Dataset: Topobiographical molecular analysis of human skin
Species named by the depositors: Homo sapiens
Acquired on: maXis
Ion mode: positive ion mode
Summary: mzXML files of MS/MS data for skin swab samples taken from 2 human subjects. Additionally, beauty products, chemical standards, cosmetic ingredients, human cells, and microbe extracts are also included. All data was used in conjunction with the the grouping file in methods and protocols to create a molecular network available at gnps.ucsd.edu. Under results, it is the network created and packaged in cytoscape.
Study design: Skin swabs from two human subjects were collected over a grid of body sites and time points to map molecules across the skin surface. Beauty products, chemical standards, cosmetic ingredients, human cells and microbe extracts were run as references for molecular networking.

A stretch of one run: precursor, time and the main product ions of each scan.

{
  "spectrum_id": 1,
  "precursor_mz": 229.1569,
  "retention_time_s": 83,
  "peakList": [[94.064,13],[116.071,26],[117.081,15],[117.978,8],[138.102,8],[145.932,8],[158.965,23],[181.135,8],[183.113,11],[184.123,9],[184.934,10],[185.169,11],[185.920,11],[186.982,8],[203.173,11],[209.170,9],[211.111,17],[212.128,8],[223.166,15],[227.141,13],[229.158,100]]
}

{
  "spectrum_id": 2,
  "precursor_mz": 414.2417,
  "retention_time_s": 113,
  "peakList": [[136.083,10],[147.079,10],[169.124,9],[175.868,10],[195.149,12],[197.129,10],[204.098,10],[211.148,10],[212.105,9],[213.112,11],[227.104,19],[231.104,11],[244.134,100],[245.138,21],[246.136,16],[262.143,13],[270.179,12],[272.131,10],[284.138,9],[299.142,9],[302.142,9],[313.070,14],[314.860,11],[329.056,10],[335.101,11],[353.227,10],[366.701,9],[371.247,10]]
}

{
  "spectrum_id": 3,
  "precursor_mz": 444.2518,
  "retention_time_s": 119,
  "peakList": [[136.060,12],[141.089,12],[147.072,12],[183.118,12],[187.071,15],[187.109,14],[213.123,12],[227.120,12],[231.045,12],[231.099,12],[244.134,100],[245.116,30],[245.144,12],[250.017,12],[267.200,13],[283.136,12],[285.158,12],[300.196,12],[310.146,13],[342.212,12],[345.165,12],[381.176,14],[392.697,15],[403.191,12],[415.228,19],[424.212,12],[442.230,13],[442.261,12]]
}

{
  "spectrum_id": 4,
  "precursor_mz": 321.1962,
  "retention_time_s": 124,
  "peakList": [[120.082,72],[130.068,39],[156.082,34],[173.107,35],[185.112,35],[187.050,37],[187.150,35],[201.072,42],[206.100,36],[227.986,100],[242.131,34],[245.994,40],[248.015,37],[251.146,46],[257.999,33],[260.018,92],[263.147,48],[266.147,39],[278.021,32],[281.078,35],[286.170,37],[289.683,70],[290.026,72],[298.132,53],[298.187,41],[312.683,33],[313.697,44],[316.150,43]]
}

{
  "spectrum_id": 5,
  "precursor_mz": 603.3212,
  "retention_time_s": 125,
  "peakList": [[93.048,10],[130.052,8],[158.085,9],[169.137,10],[197.135,21],[205.117,9],[244.134,47],[245.143,10],[251.108,10],[290.079,9],[329.070,10],[329.965,10],[338.188,9],[339.202,11],[344.198,10],[371.163,9],[377.175,9],[388.181,9],[399.231,9],[407.196,44],[408.206,11],[457.253,10],[462.188,11],[471.150,10],[504.253,18],[505.248,11],[587.793,9],[603.324,100]]
}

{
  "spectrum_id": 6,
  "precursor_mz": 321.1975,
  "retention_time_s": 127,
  "peakList": [[110.071,48],[111.074,27],[120.080,24],[129.101,19],[153.987,18],[173.097,17],[173.125,19],[191.942,18],[195.146,17],[201.122,19],[223.158,22],[227.986,29],[235.126,43],[236.100,17],[245.999,17],[251.158,34],[252.162,18],[260.015,57],[263.141,100],[264.147,28],[265.154,20],[279.146,32],[281.092,34],[289.686,34],[290.026,81],[292.190,18],[312.681,52],[313.182,29]]
}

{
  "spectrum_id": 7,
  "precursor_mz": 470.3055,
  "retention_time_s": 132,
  "peakList": [[102.061,18],[141.070,14],[146.062,14],[147.081,26],[186.126,15],[203.102,22],[211.148,46],[212.150,24],[226.162,14],[238.161,14],[241.138,16],[242.112,16],[244.168,26],[258.152,17],[260.165,22],[284.123,14],[288.239,14],[293.166,14],[324.233,14],[326.190,17],[329.196,14],[331.141,13],[357.219,56],[358.224,14],[383.685,17],[395.197,14],[400.158,22],[470.301,100]]
}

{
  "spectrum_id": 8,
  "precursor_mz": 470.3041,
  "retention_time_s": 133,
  "peakList": [[129.110,16],[130.055,15],[146.055,14],[148.062,13],[183.150,26],[203.108,12],[205.099,14],[211.145,36],[229.145,11],[235.120,13],[242.146,12],[244.137,20],[244.170,13],[245.170,11],[246.149,13],[253.118,12],[258.082,13],[261.172,19],[294.107,12],[302.170,18],[357.219,62],[358.221,12],[403.187,14],[416.741,15],[426.793,13],[462.718,12],[468.295,21],[470.304,100]]
}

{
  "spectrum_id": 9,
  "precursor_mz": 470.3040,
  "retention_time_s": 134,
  "peakList": [[102.053,9],[111.059,8],[136.073,9],[142.092,9],[147.078,14],[147.112,11],[169.096,10],[183.150,20],[211.147,35],[212.150,9],[214.091,8],[218.055,8],[231.125,11],[244.165,17],[246.156,11],[258.146,9],[260.165,20],[287.166,9],[308.160,8],[324.234,13],[342.131,13],[357.218,67],[358.227,13],[436.187,10],[453.275,10],[467.243,8],[468.287,17],[470.303,100]]
}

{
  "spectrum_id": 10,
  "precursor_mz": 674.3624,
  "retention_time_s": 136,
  "peakList": [[147.076,8],[172.081,4],[227.105,5],[233.133,7],[244.133,100],[245.135,6],[261.126,9],[267.115,4],[268.168,6],[287.126,7],[346.193,4],[401.251,4],[403.239,5],[407.198,4],[408.204,5],[415.277,5],[431.232,7],[441.683,4],[486.260,4],[504.255,53],[505.256,17],[506.255,8],[529.303,6],[559.237,4],[603.310,4],[670.329,4],[671.303,4],[672.374,4]]
}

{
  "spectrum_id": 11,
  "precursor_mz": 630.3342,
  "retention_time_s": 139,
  "peakList": [[120.082,14],[130.055,15],[163.060,12],[183.159,13],[184.169,12],[197.140,11],[199.114,11],[217.122,15],[228.170,11],[239.126,12],[244.133,55],[245.136,23],[294.195,18],[296.129,12],[300.171,12],[304.185,13],[318.170,27],[387.168,11],[391.198,25],[392.205,15],[411.269,19],[412.279,13],[604.977,11],[607.832,11],[627.377,26],[627.664,12],[628.380,25],[630.336,100]]
}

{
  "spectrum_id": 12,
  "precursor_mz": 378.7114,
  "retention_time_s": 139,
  "peakList": [[102.057,13],[110.076,15],[118.084,19],[120.083,24],[162.099,14],[184.115,13],[198.127,12],[199.131,14],[232.104,13],[235.144,23],[242.128,13],[244.134,12],[251.154,23],[261.161,18],[262.123,12],[263.142,54],[265.933,12],[271.138,12],[305.175,14],[321.705,14],[329.673,12],[337.161,15],[340.212,18],[359.150,15],[360.817,14],[370.207,13],[377.169,14],[378.713,100]]
}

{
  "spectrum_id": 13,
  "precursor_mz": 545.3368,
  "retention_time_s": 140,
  "peakList": [[129.102,29],[148.069,14],[200.002,13],[217.125,13],[221.132,11],[229.136,12],[230.088,14],[231.133,13],[243.187,11],[253.065,12],[255.167,11],[305.109,12],[313.184,20],[371.274,13],[386.213,12],[393.174,11],[398.206,15],[420.717,16],[424.139,12],[427.681,14],[431.219,14],[448.687,12],[455.720,12],[457.054,12],[511.258,12],[520.727,11],[543.527,14],[545.334,100]]
}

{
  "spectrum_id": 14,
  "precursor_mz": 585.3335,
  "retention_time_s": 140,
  "peakList": [[115.084,8],[165.144,9],[187.109,8],[196.069,8],[197.128,22],[198.124,10],[199.134,9],[209.069,8],[212.137,8],[245.120,8],[301.182,8],[303.132,8],[325.056,8],[325.188,22],[333.054,8],[344.145,8],[345.147,8],[349.168,8],[357.173,9],[438.280,21],[440.285,9],[486.264,23],[486.328,8],[487.255,9],[496.215,9],[538.780,8],[559.275,10],[585.330,100]]
}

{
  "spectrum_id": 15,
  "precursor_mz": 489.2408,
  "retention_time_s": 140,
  "peakList": [[98.056,17],[120.080,15],[130.050,14],[143.118,14],[191.083,14],[217.138,30],[227.079,14],[229.154,23],[243.133,25],[245.116,100],[246.005,18],[246.140,15],[272.095,16],[288.165,16],[315.118,17],[316.130,16],[318.204,17],[329.186,16],[341.191,46],[357.172,16],[357.200,15],[371.175,14],[372.209,16],[411.702,14],[454.265,14],[461.560,14],[475.173,14],[475.256,14]]
}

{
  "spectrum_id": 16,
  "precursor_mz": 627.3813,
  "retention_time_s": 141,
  "peakList": [[132.101,11],[142.102,14],[169.134,11],[183.150,16],[197.130,21],[211.145,28],[217.118,12],[218.117,16],[226.120,11],[242.087,11],[244.130,26],[273.988,12],[285.131,11],[296.195,16],[312.193,15],[383.234,15],[392.118,13],[411.266,36],[412.268,18],[501.288,10],[514.253,14],[526.361,13],[528.308,17],[609.361,23],[611.589,13],[615.841,13],[625.270,14],[627.383,100]]
}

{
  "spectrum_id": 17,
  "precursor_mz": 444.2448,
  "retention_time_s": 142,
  "peakList": [[129.102,45],[133.061,100],[134.067,24],[153.101,32],[197.132,25],[201.105,33],[213.131,19],[229.109,63],[232.132,19],[240.138,36],[272.129,20],[277.158,18],[290.159,27],[296.155,26],[325.652,21],[328.688,29],[340.137,24],[349.130,18],[364.195,21],[364.209,19],[373.177,20],[385.211,18],[397.224,20],[399.212,35],[402.237,26],[427.265,17],[437.218,18],[442.720,18]]
}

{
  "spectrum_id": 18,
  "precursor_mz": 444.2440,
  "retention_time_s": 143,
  "peakList": [[129.101,60],[130.113,44],[133.061,100],[153.105,31],[181.097,20],[187.115,22],[201.112,33],[202.112,30],[217.134,31],[229.106,42],[232.135,28],[240.140,26],[258.150,27],[261.148,33],[284.148,21],[286.129,22],[290.159,29],[296.176,22],[298.214,26],[329.175,21],[331.220,21],[355.203,25],[362.182,20],[363.213,21],[392.725,23],[393.733,31],[399.204,24],[401.203,21]]
}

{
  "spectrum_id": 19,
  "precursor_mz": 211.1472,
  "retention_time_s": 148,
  "peakList": [[98.060,7],[99.059,7],[105.074,5],[109.087,8],[110.062,7],[110.095,5],[113.964,5],[114.092,7],[121.068,7],[122.074,7],[137.075,8],[138.130,18],[139.130,3],[153.067,5],[154.074,12],[154.129,6],[155.082,6],[155.156,24],[169.937,5],[182.175,7],[183.151,14],[183.234,3],[184.152,6],[194.118,13],[211.147,100]]
}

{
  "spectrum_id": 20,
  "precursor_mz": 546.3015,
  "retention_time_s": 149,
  "peakList": [[116.067,12],[120.079,12],[136.083,12],[137.043,11],[138.083,12],[158.090,13],[171.111,12],[191.083,12],[195.127,14],[201.143,14],[211.113,14],[217.114,14],[224.141,12],[226.201,12],[233.131,37],[261.129,64],[262.130,23],[279.136,26],[317.120,13],[328.677,12],[339.198,13],[376.194,100],[377.196,26],[403.265,16],[430.160,12],[450.272,17],[473.549,14],[510.130,12]]
}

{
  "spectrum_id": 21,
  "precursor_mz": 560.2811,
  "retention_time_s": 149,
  "peakList": [[103.058,3],[120.083,5],[121.084,4],[141.105,4],[142.109,6],[169.100,6],[217.131,6],[227.103,3],[229.154,3],[245.119,100],[246.119,16],[261.148,3],[288.174,6],[298.158,4],[316.172,19],[317.171,5],[330.240,3],[334.144,3],[341.234,3],[392.063,3],[392.188,18],[393.188,7],[413.222,6],[464.761,3],[489.241,5],[551.266,3],[558.259,3],[560.281,36]]
}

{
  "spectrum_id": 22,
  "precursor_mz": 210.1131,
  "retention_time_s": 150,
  "peakList": [[97.036,16],[98.056,35],[105.068,18],[113.070,8],[114.095,20],[120.091,20],[127.088,22],[128.091,18],[138.128,17],[140.051,15],[141.065,15],[147.112,15],[151.085,16],[153.072,17],[155.160,19],[156.967,22],[167.154,16],[183.153,76],[184.042,17],[184.151,15],[191.047,28],[193.137,16],[194.116,16],[210.113,100]]
}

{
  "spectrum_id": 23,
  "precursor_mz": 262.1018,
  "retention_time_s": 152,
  "peakList": [[102.036,5],[113.042,5],[113.057,4],[128.059,4],[140.061,5],[156.073,4],[164.062,10],[166.060,5],[167.071,5],[175.121,6],[177.057,4],[190.068,16],[191.070,6],[203.062,4],[207.090,4],[212.114,7],[215.073,5],[216.071,26],[217.081,28],[218.023,4],[218.084,27],[219.095,13],[232.875,6],[236.066,4],[244.088,13],[248.090,5],[249.093,5],[262.102,100]]
}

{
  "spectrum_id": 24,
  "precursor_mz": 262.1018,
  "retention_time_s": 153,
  "peakList": [[117.060,1],[139.055,1],[146.067,1],[152.069,2],[161.070,1],[164.055,2],[167.065,1],[185.939,1],[188.051,4],[189.060,2],[190.069,9],[191.072,4],[192.084,3],[193.082,1],[205.077,2],[206.086,2],[215.059,3],[216.071,13],[217.079,53],[218.086,19],[219.095,14],[221.113,1],[231.087,1],[243.085,1],[244.090,2],[245.091,2],[249.091,1],[262.103,100]]
}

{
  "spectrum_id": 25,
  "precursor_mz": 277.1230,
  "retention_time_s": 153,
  "peakList": [[91.060,12],[93.069,5],[103.053,20],[104.057,8],[118.066,9],[119.078,11],[119.876,6],[120.081,100],[121.087,11],[132.101,10],[133.056,8],[149.024,8],[149.055,10],[149.136,11],[166.089,57],[170.056,11],[173.102,12],[184.051,12],[184.115,12],[186.089,20],[190.108,13],[216.139,11],[226.934,11],[231.116,28],[266.157,7],[272.138,9],[277.121,9]]
}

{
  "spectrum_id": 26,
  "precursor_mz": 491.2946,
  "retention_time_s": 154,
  "peakList": [[95.050,10],[110.074,9],[185.091,10],[197.131,9],[208.044,11],[209.124,9],[217.137,9],[229.119,18],[245.129,9],[253.131,9],[262.014,11],[263.143,15],[264.146,11],[277.048,9],[279.137,100],[280.139,24],[290.157,12],[293.122,11],[315.712,10],[319.134,9],[342.202,16],[377.187,11],[385.100,10],[407.949,12],[422.759,12],[428.817,10],[431.188,11],[440.242,9]]
}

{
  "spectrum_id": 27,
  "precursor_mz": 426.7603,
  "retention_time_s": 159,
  "peakList": [[136.069,24],[155.083,33],[169.135,35],[183.150,32],[194.130,24],[197.129,48],[199.181,24],[206.109,24],[211.146,100],[215.141,67],[217.136,76],[218.138,40],[226.159,34],[245.130,38],[246.133,37],[283.230,26],[284.144,23],[310.220,71],[311.218,40],[337.225,25],[354.225,24],[365.221,30],[366.080,27],[371.216,33],[373.680,23],[383.252,24],[420.905,29],[426.760,93]]
}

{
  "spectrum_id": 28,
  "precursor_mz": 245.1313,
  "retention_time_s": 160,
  "peakList": [[74.922,15],[98.046,14],[98.062,14],[103.053,26],[120.081,100],[121.084,12],[125.075,17],[126.075,10],[131.050,42],[137.076,10],[149.082,10],[149.989,13],[153.067,16],[154.074,49],[155.089,13],[156.096,7],[172.111,24],[173.113,26],[184.096,6],[189.142,12],[197.132,12],[200.114,19],[201.114,14],[213.106,16],[217.139,37],[218.137,16],[228.110,11],[245.134,57]]
}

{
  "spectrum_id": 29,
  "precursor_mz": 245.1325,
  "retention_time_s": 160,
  "peakList": [[98.060,8],[102.061,4],[103.055,21],[104.059,7],[105.069,5],[106.065,5],[118.063,5],[120.082,48],[125.071,4],[126.039,5],[127.089,7],[131.053,5],[137.076,5],[138.076,6],[153.065,13],[154.074,24],[155.074,5],[156.076,5],[172.091,4],[172.114,8],[174.145,5],[189.139,5],[197.124,8],[199.089,6],[200.114,9],[217.137,21],[218.139,5],[245.133,100]]
}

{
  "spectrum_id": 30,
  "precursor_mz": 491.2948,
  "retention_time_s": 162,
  "peakList": [[119.050,3],[136.077,8],[229.159,100],[230.162,17],[235.148,16],[236.150,4],[245.131,3],[263.142,5]]
}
